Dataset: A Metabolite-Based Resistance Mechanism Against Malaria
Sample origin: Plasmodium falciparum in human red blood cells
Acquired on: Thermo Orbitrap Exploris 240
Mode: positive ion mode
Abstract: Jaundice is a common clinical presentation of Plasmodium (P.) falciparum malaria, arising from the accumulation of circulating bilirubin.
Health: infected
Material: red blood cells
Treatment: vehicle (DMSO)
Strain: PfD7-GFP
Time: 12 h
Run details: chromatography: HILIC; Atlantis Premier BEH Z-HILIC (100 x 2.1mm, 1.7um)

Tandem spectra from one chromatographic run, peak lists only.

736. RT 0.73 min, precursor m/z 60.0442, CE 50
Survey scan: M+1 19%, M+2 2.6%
60.0443 100 / 43.0178 33 / 42.0338 1

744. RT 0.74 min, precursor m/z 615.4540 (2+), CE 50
1038.0751 85 / 228.4290 100 / 155.1177 68

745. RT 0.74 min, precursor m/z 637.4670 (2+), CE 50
940.5375 51 / 720.0980 50 / 700.2872 52 / 244.4961 52 / 211.0329 52 / 170.0192 62 / 133.0857 100

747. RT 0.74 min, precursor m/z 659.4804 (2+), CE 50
470.9073 85 / 177.1117 100

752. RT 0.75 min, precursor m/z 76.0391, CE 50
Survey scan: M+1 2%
76.0393 100 / 58.4819 43

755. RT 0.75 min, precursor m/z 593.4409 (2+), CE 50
728.5405 88 / 305.9600 91 / 219.9602 100

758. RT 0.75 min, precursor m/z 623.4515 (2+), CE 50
606.2764 84 / 155.0697 100 / 146.3548 74

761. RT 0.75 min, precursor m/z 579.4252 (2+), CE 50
573.8553 50 / 562.2590 73 / 174.0842 50 / 173.0816 52 / 155.0698 100

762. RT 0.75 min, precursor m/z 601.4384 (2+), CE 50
1080.5112 90 / 518.3875 75 / 228.4269 100 / 174.2251 92

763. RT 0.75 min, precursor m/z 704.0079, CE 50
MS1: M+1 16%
633.4612 20 / 328.7030 19 / 312.9368 19 / 133.0866 28 / 89.0601 100 / 86.0679 20

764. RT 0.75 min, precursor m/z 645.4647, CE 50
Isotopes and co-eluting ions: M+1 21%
243.9175 27 / 228.4237 28 / 133.0860 28 / 93.7184 27 / 89.0598 100

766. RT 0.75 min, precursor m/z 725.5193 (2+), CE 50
977.6929 72 / 952.7524 71 / 714.2800 69 / 467.2032 89 / 325.5457 75 / 184.6154 64 / 160.7314 66 / 155.0700 100 / 150.5710 70

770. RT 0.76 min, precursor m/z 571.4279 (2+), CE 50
417.4750 88 / 293.3955 77 / 276.7843 88 / 189.2482 87 / 133.0849 100

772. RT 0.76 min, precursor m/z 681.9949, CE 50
340.6389 43 / 248.6930 40 / 95.3456 40 / 89.0598 100

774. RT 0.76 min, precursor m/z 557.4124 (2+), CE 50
890.7903 83 / 358.9983 100 / 133.0862 96 / 124.3685 70 / 118.5125 79

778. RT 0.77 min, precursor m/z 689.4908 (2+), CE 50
1336.0043 83 / 1207.6448 88 / 1169.3824 91 / 1095.4701 91 / 948.0633 88 / 680.8293 88 / 567.3746 88 / 548.0951 85 / 527.0738 93 / 429.2365 100 / 364.4163 90 / 323.3939 85 / 183.6991 95 / 155.8666 83

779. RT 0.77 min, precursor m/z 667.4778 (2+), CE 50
584.3074 100 / 315.8270 100 / 146.8534 88

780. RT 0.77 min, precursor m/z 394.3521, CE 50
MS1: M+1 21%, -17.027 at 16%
394.3481 59 / 134.0965 100 / 117.8570 47 / 89.0595 73 / 71.0858 58 / 57.0700 96

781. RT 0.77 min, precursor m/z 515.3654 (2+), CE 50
892.4409 100 / 411.5356 81 / 141.4264 87

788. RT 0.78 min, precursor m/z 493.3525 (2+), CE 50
630.1096 95 / 581.5892 100 / 452.4566 98 / 296.9254 92 / 234.9557 86

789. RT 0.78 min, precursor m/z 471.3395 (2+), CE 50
780.4510 96 / 677.9235 86 / 461.3178 100 / 431.6332 86 / 196.0778 86 / 156.9370 84

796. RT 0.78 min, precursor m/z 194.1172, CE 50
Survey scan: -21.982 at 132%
194.1179 58 / 162.0555 85 / 135.0441 100 / 107.0494 31 / 46.9252 21

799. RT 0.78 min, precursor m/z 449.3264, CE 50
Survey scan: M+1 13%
228.4249 40 / 176.4139 35 / 154.0865 100 / 89.0596 51 / 77.3828 37 / 67.8355 35 / 56.5786 46

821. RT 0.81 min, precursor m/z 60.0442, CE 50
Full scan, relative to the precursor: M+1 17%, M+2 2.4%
60.0443 100 / 43.0178 36 / 42.0338 1

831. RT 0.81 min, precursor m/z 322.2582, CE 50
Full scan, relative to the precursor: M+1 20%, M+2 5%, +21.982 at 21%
110.9319 89 / 94.8089 100 / 94.7301 87 / 74.3740 85 / 54.0834 86 / 51.4453 91

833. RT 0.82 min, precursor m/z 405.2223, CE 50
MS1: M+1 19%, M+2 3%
203.6615 21 / 173.0794 29 / 154.0866 100 / 146.9834 20 / 131.2083 27 / 112.6846 21 / 54.7050 21 / 51.1440 21

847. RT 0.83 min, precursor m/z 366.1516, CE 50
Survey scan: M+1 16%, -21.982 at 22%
366.1513 100 / 343.8119 50 / 161.9267 51 / 139.6546 42 / 124.4239 50 / 94.2825 44 / 66.4129 42 / 65.4864 40

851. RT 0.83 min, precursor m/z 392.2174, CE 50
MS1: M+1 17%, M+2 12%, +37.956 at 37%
137.1241 81 / 131.0488 82 / 103.2692 100 / 87.4250 99 / 87.3155 86 / 81.7401 92 / 68.0795 94 / 55.6715 85

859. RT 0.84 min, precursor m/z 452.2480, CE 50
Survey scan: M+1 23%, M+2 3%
255.7777 85 / 208.7843 100 / 155.0699 97 / 93.9379 88

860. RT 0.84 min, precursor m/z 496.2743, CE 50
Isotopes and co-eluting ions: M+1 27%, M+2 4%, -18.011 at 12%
173.0815 82 / 132.4980 86 / 90.1061 83 / 89.0597 100 / 81.8530 81 / 69.6904 70 / 64.6635 82 / 57.1185 76

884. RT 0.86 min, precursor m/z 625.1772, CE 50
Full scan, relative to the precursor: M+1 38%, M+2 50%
625.1754 60 / 566.1595 47 / 565.1561 79 / 552.1489 70 / 551.1420 56 / 550.1322 23 / 506.1445 27 / 505.1356 37 / 493.1389 100 / 492.1281 34 / 491.1251 33 / 402.9174 22 / 337.8600 22 / 185.2182 21

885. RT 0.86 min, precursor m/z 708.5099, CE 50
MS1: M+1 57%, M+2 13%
607.3922 46 / 552.2942 16 / 551.3233 89 / 495.2660 73 / 439.2036 61 / 383.1415 58 / 327.0772 100 / 251.0479 21 / 244.9974 16 / 107.8673 15 / 105.9971 15 / 83.0279 14

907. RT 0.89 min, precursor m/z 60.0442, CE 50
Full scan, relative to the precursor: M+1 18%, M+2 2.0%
60.0443 100 / 43.0178 37 / 42.0337 1

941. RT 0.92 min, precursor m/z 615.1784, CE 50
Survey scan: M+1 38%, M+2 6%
615.1785 100 / 556.1653 48 / 555.1603 2 / 541.1400 5 / 511.1675 6 / 497.1525 59 / 496.1442 31 / 495.1391 5 / 482.1284 12 / 481.1216 10 / 480.1178 2 / 467.1047 4

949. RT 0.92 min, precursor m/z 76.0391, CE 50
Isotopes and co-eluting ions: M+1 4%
76.0391 100 / 43.9183 40

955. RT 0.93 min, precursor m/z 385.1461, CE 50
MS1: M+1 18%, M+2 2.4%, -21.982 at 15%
385.1463 100 / 199.5382 7

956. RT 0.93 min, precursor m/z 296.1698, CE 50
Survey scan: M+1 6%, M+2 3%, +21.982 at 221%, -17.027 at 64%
172.2537 98 / 98.2438 100

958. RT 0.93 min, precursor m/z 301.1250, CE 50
301.1248 30 / 283.1081 25 / 255.1124 100 / 241.0969 75 / 240.0894 30 / 229.0966 11 / 227.1184 40 / 226.0740 30 / 213.1025 15 / 212.0936 14 / 211.0859 12 / 210.0920 14 / 199.1224 11 / 198.0785 18

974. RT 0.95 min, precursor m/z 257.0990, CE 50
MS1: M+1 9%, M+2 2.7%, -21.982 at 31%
257.0992 100 / 191.8998 5 / 120.9118 4 / 89.0597 6 / 65.9679 5

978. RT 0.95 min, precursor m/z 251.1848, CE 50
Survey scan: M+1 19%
210.6003 18 / 120.0807 37 / 104.3812 16 / 62.5645 19 / 59.0491 100

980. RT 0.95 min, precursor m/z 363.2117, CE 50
177.9600 87 / 137.7625 98 / 97.2667 99 / 57.7439 98 / 55.1571 100

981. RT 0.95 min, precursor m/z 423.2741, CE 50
370.2187 67 / 267.3936 71 / 166.4517 100 / 106.6362 69 / 89.0598 100 / 87.0438 67 / 75.8674 62 / 58.8485 75

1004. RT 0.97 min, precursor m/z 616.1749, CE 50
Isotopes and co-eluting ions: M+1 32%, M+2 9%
616.1774 100 / 557.1627 60 / 498.1500 68 / 497.1436 42 / 483.1290 11 / 482.1182 7 / 433.0034 4 / 395.9753 4 / 83.0570 3

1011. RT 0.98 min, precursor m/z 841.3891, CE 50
654.3570 100 / 553.3093 99 / 538.2308 66

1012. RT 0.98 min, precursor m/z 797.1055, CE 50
469.2026 100

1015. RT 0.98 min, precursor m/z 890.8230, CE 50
866.4961 52 / 767.4381 100 / 758.9442 36 / 654.3578 62 / 605.9890 40 / 601.6421 36

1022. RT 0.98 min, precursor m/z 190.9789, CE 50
105.9628 100 / 66.9340 32 / 48.7190 28

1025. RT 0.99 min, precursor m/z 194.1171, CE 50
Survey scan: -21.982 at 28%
194.1174 52 / 135.0437 100 / 107.0491 25 / 58.0652 31

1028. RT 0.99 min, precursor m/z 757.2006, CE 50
497.5214 92 / 461.1709 100

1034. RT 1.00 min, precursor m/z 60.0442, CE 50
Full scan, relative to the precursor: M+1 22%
60.0443 100 / 43.0178 38 / 42.0339 2

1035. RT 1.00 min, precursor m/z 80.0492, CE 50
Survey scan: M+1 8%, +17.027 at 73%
80.0494 100 / 54.3762 5

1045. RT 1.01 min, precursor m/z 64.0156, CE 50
57.3479 100 / 40.6386 98

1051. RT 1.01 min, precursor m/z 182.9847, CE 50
162.2648 35 / 151.0581 100 / 121.2821 36 / 115.0340 42 / 85.8571 33 / 62.8544 35 / 42.0851 35

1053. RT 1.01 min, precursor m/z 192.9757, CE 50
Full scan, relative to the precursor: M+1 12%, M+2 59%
107.9602 96 / 87.3154 80 / 83.7158 100 / 44.0272 82

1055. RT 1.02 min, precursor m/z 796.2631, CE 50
476.4222 73 / 389.5333 70 / 228.4253 100 / 188.3799 70 / 175.3610 72 / 148.5158 65 / 85.6411 80

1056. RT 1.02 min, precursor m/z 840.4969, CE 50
488.4254 47 / 424.4373 45 / 136.1465 45 / 134.8855 51 / 112.8961 39 / 110.0711 100 / 96.0690 44

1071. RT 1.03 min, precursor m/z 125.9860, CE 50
108.0444 100 / 87.6524 41 / 79.6697 44 / 70.0163 36 / 56.6382 37 / 51.1338 39 / 43.3689 42 / 43.2490 35

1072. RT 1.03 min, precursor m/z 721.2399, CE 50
691.3243 99 / 624.2797 94 / 401.8099 99 / 386.4114 98 / 252.0728 100 / 168.1316 90

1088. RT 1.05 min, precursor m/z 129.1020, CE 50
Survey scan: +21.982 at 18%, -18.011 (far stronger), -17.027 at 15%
129.1022 100 / 45.6180 65

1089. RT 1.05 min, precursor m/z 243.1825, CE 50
109.3859 35 / 102.0918 100 / 76.1299 28 / 71.0063 30 / 63.0803 31 / 55.4015 34 / 51.7200 28
